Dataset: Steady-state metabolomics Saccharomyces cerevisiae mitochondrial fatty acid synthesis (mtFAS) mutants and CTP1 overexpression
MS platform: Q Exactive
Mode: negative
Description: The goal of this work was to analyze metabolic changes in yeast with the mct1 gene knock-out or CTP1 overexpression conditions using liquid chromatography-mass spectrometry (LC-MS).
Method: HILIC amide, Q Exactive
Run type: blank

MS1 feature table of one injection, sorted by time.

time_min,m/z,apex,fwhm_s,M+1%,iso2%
10.00,83.025,3.3e6,2,-,-
10.00,105.046,1.9e6,2,-,-
10.00,124.052,1.7e6,2,-,-
10.00,121.041,1.1e6,2,-,-
10.00,82.030,1.1e6,1,-,-
10.00,108.021,9.2e5,2,-,-
10.00,130.041,3.8e6,2,-,-
10.00,132.057,3.7e6,2,-,-
10.00,120.057,3.0e6,2,-,-
10.00,90.010,2.5e6,2,-,-
10.00,134.036,2.4e6,2,-,-
10.00,107.037,2.4e6,2,-,-
10.00,122.036,2.2e6,2,-,-
10.00,131.037,2.2e6,1,-,-
10.00,171.068,2.1e6,2,-,-
10.00,157.052,2.1e6,1,-,-
10.00,145.052,2.1e6,2,-,-
10.00,118.041,1.9e6,2,-,-
10.00,136.052,1.5e6,2,-,-
10.00,159.068,1.5e6,2,-,-
10.00,116.026,1.5e6,2,-,-
10.00,107.025,1.4e6,2,-,-
10.00,144.057,1.4e6,2,-,-
10.00,121.052,1.4e6,2,-,-
10.00,89.015,1.2e6,2,-,-
10.00,163.063,1.2e6,2,-,-
10.00,133.052,1.2e6,2,-,-
10.00,175.063,1.1e6,2,-,-
10.00,133.041,1.0e6,2,-,-
10.00,160.052,1.0e6,2,-,-
10.00,150.068,1.0e6,2,9,-
10.00,123.057,9.9e5,2,-,-
10.00,146.036,9.7e5,2,-,-
10.00,162.068,9.7e5,2,-,-
10.00,147.068,9.6e5,1,-,-
10.00,110.036,9.0e5,2,-,-
10.00,164.047,8.7e5,2,-,-
10.01,135.895,1.2e6,9,-,-
10.01,82.030,1.0e6,2,-,-
10.01,158.939,9.7e5,5,-,-
10.01,95.917,8.8e5,5,-,-
10.04,194.906,2.1e6,5,-,-
10.06,107.025,2.3e6,2,-,-
10.06,98.025,1.6e6,2,-,-
10.06,82.030,1.6e6,1,-,-
10.06,137.036,1.3e6,2,-,-
10.06,108.021,1.3e6,3,-,-
10.06,123.020,1.1e6,3,-,-
10.06,96.009,1.1e6,2,-,-
10.06,99.020,9.9e5,2,-,-
10.06,136.892,3.4e6,8,-,-
10.06,125.036,1.2e6,2,-,-
10.06,164.047,1.1e6,2,-,-
10.06,111.020,1.1e6,2,-,-
10.06,150.031,9.8e5,3,-,-
10.07,131.037,4.1e6,2,7,4
10.07,171.068,3.9e6,2,12,3
10.07,157.052,3.7e6,2,9,4
10.07,90.010,3.3e6,3,-,-
10.07,159.068,2.8e6,2,7,-
10.07,116.026,2.6e6,2,7,-
10.07,144.057,2.5e6,2,9,14
10.07,175.063,2.0e6,2,9,-
10.07,89.015,1.9e6,2,-,-
10.07,160.052,1.8e6,2,9,-
10.07,146.036,1.7e6,2,-,-
10.07,173.047,1.6e6,2,8,7
10.07,133.041,1.6e6,2,-,-
10.07,146.073,1.6e6,2,9,7
10.07,120.021,1.6e6,5,-,-
10.07,119.025,1.6e6,3,-,-
10.07,187.063,1.5e6,2,13,-
10.07,186.079,1.3e6,2,-,-
10.07,156.057,1.3e6,2,-,-
10.07,198.079,1.3e6,2,15,10
10.07,183.068,1.2e6,2,13,11
10.07,142.041,1.1e6,2,-,-
10.07,172.063,1.1e6,2,10,-
10.07,115.031,1.1e6,2,-,-
10.07,185.083,1.1e6,2,-,-
10.07,169.052,9.4e5,1,-,-
10.07,159.031,9.3e5,3,-,-
10.07,210.079,9.3e5,2,-,-
10.07,201.078,9.2e5,3,12,-
10.07,147.032,8.8e5,2,-,-
10.07,196.063,8.6e5,2,-,-
10.07,105.046,4.1e6,2,6,62
10.07,118.041,3.8e6,2,8,-
10.07,124.052,3.7e6,2,8,4
10.07,122.036,3.4e6,2,-,-
10.07,92.026,3.1e6,2,5,21
10.07,136.052,3.0e6,2,8,-
10.07,150.068,2.5e6,2,-,-
10.07,133.052,2.5e6,2,7,-
10.07,163.063,2.4e6,2,-,-
10.07,121.052,2.4e6,2,4,-
10.07,95.025,2.2e6,2,-,-
10.07,121.041,2.2e6,2,-,-
10.07,123.057,2.2e6,2,-,-
10.07,162.068,1.9e6,2,9,-
10.07,147.068,1.9e6,2,6,13
10.07,110.036,1.7e6,2,-,-
10.07,189.078,1.5e6,2,11,-
10.07,161.047,1.4e6,2,-,-
10.07,173.083,1.4e6,2,-,-
10.07,82.041,1.2e6,2,-,-
10.07,177.078,1.2e6,2,-,-
10.07,149.047,1.2e6,3,-,-
10.07,81.046,1.2e6,2,-,-
10.07,97.041,1.1e6,2,-,-
10.07,108.057,1.1e6,3,-,-
10.07,117.021,1.0e6,2,-,-
10.07,174.067,1.0e6,3,-,-
10.07,158.073,9.9e5,2,-,-
10.07,139.052,9.3e5,2,-,-
10.07,138.068,9.1e5,3,-,-
10.07,96.057,9.1e5,2,-,-
10.07,166.062,8.7e5,2,-,-
10.09,83.025,3.1e6,2,-,-
10.14,93.010,2.6e6,3,-,-
10.14,91.030,3.1e6,1,6,-
10.14,83.025,3.1e6,1,-,-
10.14,134.036,2.5e6,2,6,5
10.14,107.037,2.3e6,1,-,-
10.14,122.036,2.2e6,1,-,-
10.14,124.052,1.7e6,1,-,-
10.14,136.052,1.5e6,1,-,-
10.14,92.026,1.5e6,1,-,-
10.14,107.025,1.4e6,1,7,-
10.14,121.041,1.2e6,1,7,-
10.14,95.025,1.2e6,1,-,-
10.14,98.025,1.1e6,1,-,-
10.14,82.030,1.1e6,1,-,-
10.14,146.036,1.0e6,2,-,-
10.14,123.057,9.9e5,2,-,-
10.14,120.021,9.4e5,3,-,-
10.15,130.041,4.0e6,2,8,-
10.15,132.057,3.1e6,2,8,3
10.15,120.057,2.8e6,2,6,-
10.15,171.068,2.2e6,1,12,-
10.15,131.037,2.2e6,2,-,-
10.15,157.052,2.1e6,2,-,-
10.15,148.052,2.1e6,1,7,-
10.15,145.052,1.8e6,2,-,-
10.15,194.906,1.7e6,3,-,-
10.15,118.041,1.5e6,1,-,-
10.15,144.057,1.5e6,2,-,-
10.15,105.046,1.5e6,1,-,-
10.15,116.026,1.4e6,2,-,-
10.15,159.068,1.3e6,2,10,-
10.15,160.052,1.2e6,2,7,-
10.15,133.052,1.2e6,2,8,-
10.15,121.052,1.2e6,2,-,-
10.15,163.063,1.2e6,2,8,-
10.15,133.041,1.1e6,2,-,-
10.15,119.025,1.1e6,3,8,-
10.15,187.063,1.0e6,2,8,-
10.15,175.063,1.0e6,2,-,-
10.15,150.068,1.0e6,1,9,-
10.15,173.047,9.5e5,2,-,-
10.15,146.073,9.3e5,2,-,-
10.15,156.057,9.3e5,2,-,-
10.15,147.068,9.1e5,2,-,-
10.15,162.068,8.9e5,1,13,10
10.15,89.015,1.3e6,3,-,-
10.17,98.025,9.9e5,1,-,-
10.19,83.025,1.5e6,1,-,-
10.21,93.010,3.0e6,3,-,-
10.21,121.052,1.9e6,3,-,-
10.21,163.063,1.9e6,5,7,-
10.21,89.015,1.7e6,2,-,-
10.21,146.036,1.6e6,3,-,-
10.21,82.030,9.1e5,1,-,-
10.21,120.057,4.2e6,3,7,-
10.21,171.068,3.4e6,3,9,-
10.21,131.037,3.3e6,3,7,3
10.21,157.052,3.2e6,3,7,-
10.21,144.057,2.2e6,2,8,13
10.21,119.025,1.6e6,3,7,-
10.21,175.063,1.6e6,3,11,-
10.21,147.068,1.6e6,3,8,-
10.21,146.073,1.6e6,2,8,8
10.21,133.041,1.5e6,3,7,-
10.21,156.057,1.5e6,2,-,-
10.21,162.068,1.4e6,3,9,9
10.21,160.052,1.4e6,3,9,-
10.21,187.063,1.4e6,3,13,-
10.21,173.047,1.2e6,2,7,-
10.21,189.078,1.2e6,3,10,-
10.21,186.079,1.1e6,2,10,22
10.21,142.041,1.1e6,2,-,-
10.21,115.031,1.1e6,2,12,16
10.21,173.083,1.1e6,3,-,-
10.21,198.079,1.1e6,3,11,-
10.21,183.068,1.1e6,3,17,9
10.21,185.083,1.0e6,2,14,11
10.21,172.063,1.0e6,3,-,-
10.21,210.079,9.1e5,2,-,-
10.21,174.067,8.8e5,3,-,-
10.21,177.078,8.8e5,3,13,-
10.22,90.010,3.7e6,2,4,8
10.22,134.036,3.7e6,3,-,-
10.22,107.037,3.7e6,2,5,-
10.22,145.052,3.6e6,2,8,13
10.22,118.041,3.5e6,2,6,4
10.22,148.052,3.4e6,3,9,-
10.22,124.052,3.4e6,2,5,-
10.22,122.036,3.3e6,2,-,-
10.22,105.046,3.2e6,2,6,71
10.22,92.026,2.7e6,2,-,-
10.22,116.026,2.6e6,2,7,-
10.22,136.052,2.6e6,2,6,-
10.22,136.892,2.6e6,1,-,-
10.22,159.068,2.5e6,3,8,-
10.22,107.025,2.2e6,2,-,-
10.22,133.052,2.1e6,2,7,-
10.22,150.068,2.0e6,2,8,-
10.22,95.025,1.8e6,2,-,-
10.22,120.021,1.8e6,2,-,-
10.22,82.030,1.8e6,1,-,-
10.22,121.041,1.8e6,3,-,-
10.22,123.057,1.7e6,2,-,-
10.22,108.021,1.5e6,1,-,-
10.22,110.036,1.4e6,2,-,-
10.22,194.906,1.3e6,2,-,-
10.22,137.036,1.2e6,4,-,-
10.22,82.041,1.2e6,2,-,-
10.22,161.047,1.1e6,3,-,-
10.22,111.020,1.1e6,2,-,-
10.22,147.032,1.1e6,2,-,-
10.22,124.015,1.1e6,2,-,-
10.22,99.020,1.1e6,2,-,-
10.22,149.047,1.1e6,3,-,-
10.22,81.046,1.0e6,2,-,-
10.22,164.047,1.0e6,5,-,-
10.22,135.895,9.9e5,2,-,-
10.22,108.057,9.7e5,2,-,-
10.22,97.041,9.7e5,2,-,-
10.22,159.031,9.0e5,2,-,-
10.22,150.031,8.9e5,3,-,-
10.23,93.010,2.9e6,6,-,-
10.23,82.041,9.4e5,1,-,-
10.26,156.057,1.1e6,2,-,-
10.26,183.068,9.7e5,2,-,-
10.27,124.052,2.6e6,1,-,-
10.27,98.025,1.8e6,1,-,-
10.27,107.045,1.6e6,1,-,-
10.27,82.030,1.5e6,1,-,-
10.27,108.021,1.3e6,1,-,-
10.27,125.036,1.1e6,1,-,-
10.27,123.020,1.0e6,1,-,-
10.27,82.041,9.6e5,1,-,-
10.31,98.025,1.2e6,1,-,-
10.32,83.025,3.3e6,1,-,-
10.32,145.052,2.9e6,1,-,-
10.32,148.052,2.8e6,2,-,-
10.32,157.052,2.8e6,1,-,-
10.32,107.037,2.8e6,1,-,-
10.32,105.046,2.4e6,1,-,-
10.32,159.068,2.2e6,1,-,-
10.32,124.052,2.1e6,2,6,-
10.32,136.052,2.0e6,2,-,-
10.32,121.052,1.8e6,1,-,-
10.32,163.063,1.7e6,2,-,-
10.32,133.052,1.6e6,2,7,-
10.32,107.025,1.5e6,1,-,-
10.32,175.063,1.5e6,2,-,-
10.32,160.052,1.5e6,2,-,-
10.32,133.041,1.4e6,2,-,-
10.32,147.068,1.4e6,1,-,-
10.32,123.057,1.4e6,1,-,-
10.32,121.041,1.4e6,1,-,-
10.32,150.068,1.4e6,1,-,-
10.32,162.068,1.4e6,1,9,-
10.32,82.030,1.4e6,1,-,-
10.32,146.036,1.3e6,2,-,-
10.32,164.047,9.4e5,1,-,-
10.32,110.036,8.9e5,2,-,-
10.33,93.010,2.4e6,2,-,-
10.35,101.000,1.0e6,5,-,-
10.35,124.015,9.7e5,2,-,-
10.36,136.892,3.2e6,3,-,-
10.36,146.966,1.0e6,2,-,-
10.37,194.906,2.0e6,1,-,-
10.37,107.037,1.7e6,3,-,-
10.37,135.895,1.3e6,4,14,28
10.37,95.025,9.6e5,3,-,-
10.37,109.041,3.8e6,3,7,-
10.37,83.025,2.8e6,3,4,-
10.37,122.036,1.7e6,3,-,-
10.37,124.052,1.5e6,1,-,-
10.37,92.026,1.3e6,3,-,-
10.37,98.025,1.2e6,4,-,-
10.37,107.025,1.1e6,3,-,-
10.37,121.041,1.1e6,3,-,-
10.39,109.041,1.9e6,1,-,-
10.42,93.010,2.5e6,4,-,-
10.43,93.010,2.6e6,12,-,-
10.43,120.057,2.2e6,4,7,-
10.43,171.068,1.7e6,4,9,-
10.43,159.068,1.1e6,4,-,-
10.43,144.057,1.0e6,4,-,-
10.44,101.000,9.6e5,2,-,-
10.45,91.030,3.0e6,6,-,-
10.45,145.052,1.6e6,6,-,-
10.46,85.004,3.2e6,5,-,-
10.46,136.892,2.3e6,2,-,-
10.46,194.906,2.1e6,2,-,-
10.46,146.966,1.3e6,1,-,-
10.47,109.041,3.9e6,4,6,-
10.47,130.041,3.1e6,4,-,-
10.47,132.057,3.0e6,4,8,-
10.47,83.025,2.9e6,3,-,-
10.47,134.036,2.5e6,5,-,-
10.47,122.036,2.2e6,5,5,8
10.47,107.037,2.0e6,5,4,-
10.47,131.037,2.0e6,1,-,-
10.47,148.052,2.0e6,6,9,-
10.47,157.052,1.7e6,4,-,-
10.47,118.041,1.6e6,4,-,-
10.47,105.046,1.5e6,6,-,-
10.47,136.052,1.4e6,5,6,-
10.47,124.052,1.4e6,6,-,-
10.47,98.025,1.3e6,5,-,-
10.47,116.026,1.3e6,4,-,-
10.47,107.025,1.3e6,5,-,-
10.47,121.041,1.2e6,5,6,9
10.47,95.025,1.2e6,5,-,-
10.47,175.063,1.2e6,5,9,-
10.47,119.025,1.2e6,6,7,23
10.47,163.063,1.2e6,6,11,-
10.47,133.052,1.1e6,5,-,-
10.47,120.021,1.1e6,3,-,-
10.47,121.052,1.1e6,6,-,-
10.47,89.015,1.0e6,1,-,-
10.47,133.041,9.7e5,6,-,-
10.47,107.045,9.7e5,2,-,-
10.47,146.036,9.6e5,5,10,-
10.47,160.052,9.6e5,6,-,-
10.47,150.068,9.2e5,6,-,-
10.47,82.030,9.2e5,1,-,-
10.47,164.047,8.9e5,5,-,-
10.50,83.025,2.8e6,2,-,-
10.54,146.966,1.3e6,2,-,-
10.55,130.041,2.2e6,2,-,-
10.55,120.057,1.6e6,2,-,-
10.55,157.052,1.2e6,2,-,-
10.55,159.068,8.8e5,2,-,-
10.55,109.041,3.5e6,2,5,-
10.55,83.025,2.6e6,2,3,-
10.55,136.892,2.5e6,4,-,-
10.55,91.030,2.3e6,2,-,-
10.55,132.057,2.1e6,2,7,-
10.55,134.036,2.0e6,2,6,-
10.55,122.036,2.0e6,2,5,9
10.55,148.052,1.6e6,2,6,-
10.55,98.025,1.6e6,1,-,-
10.55,131.037,1.4e6,2,8,-
10.55,92.026,1.3e6,2,-,-
10.55,145.052,1.3e6,2,-,-
10.55,124.052,1.3e6,2,-,-
10.55,136.052,1.2e6,2,7,-
10.55,107.025,1.2e6,2,7,-
10.55,95.025,1.1e6,2,-,-
10.55,120.021,1.1e6,2,-,-
10.55,105.046,1.1e6,2,-,-
10.55,118.041,1.0e6,2,-,-
10.55,137.036,1.0e6,2,-,-
10.55,111.020,9.3e5,1,-,-
10.56,107.037,1.7e6,2,-,-
10.56,121.041,1.1e6,2,-,-
10.56,75.009,1.0e6,2,-,-
10.56,119.025,9.8e5,2,-,-
10.56,82.030,9.7e5,1,-,-
10.56,125.036,9.2e5,1,-,-
10.56,163.063,8.9e5,2,-,-
10.57,194.906,2.7e6,4,-,-
10.58,131.037,1.1e6,1,-,-
10.58,95.025,9.1e5,2,-,-
10.58,116.026,8.6e5,1,-,-
10.62,85.005,2.0e6,1,-,-
10.64,107.037,1.1e6,2,-,-
10.64,109.041,2.5e6,2,-,-
10.64,130.041,2.1e6,1,-,-
10.64,132.057,2.0e6,2,-,-
10.64,194.906,1.7e6,4,-,-
10.64,145.052,1.2e6,2,-,-
10.64,105.046,1.0e6,2,-,-
10.64,118.041,1.0e6,2,-,-
10.64,159.068,8.8e5,2,-,-
10.65,98.025,1.7e6,1,-,-
10.65,107.026,9.4e5,2,-,-
10.66,146.966,1.0e6,4,-,-
10.68,83.025,1.2e6,2,-,-
10.68,130.041,1.6e6,2,7,-
10.70,124.052,8.9e5,2,-,-
10.70,85.005,2.1e6,1,-,-
10.73,93.010,2.0e6,8,-,-
10.74,136.892,2.0e6,1,-,-
10.76,93.010,1.6e6,5,-,-
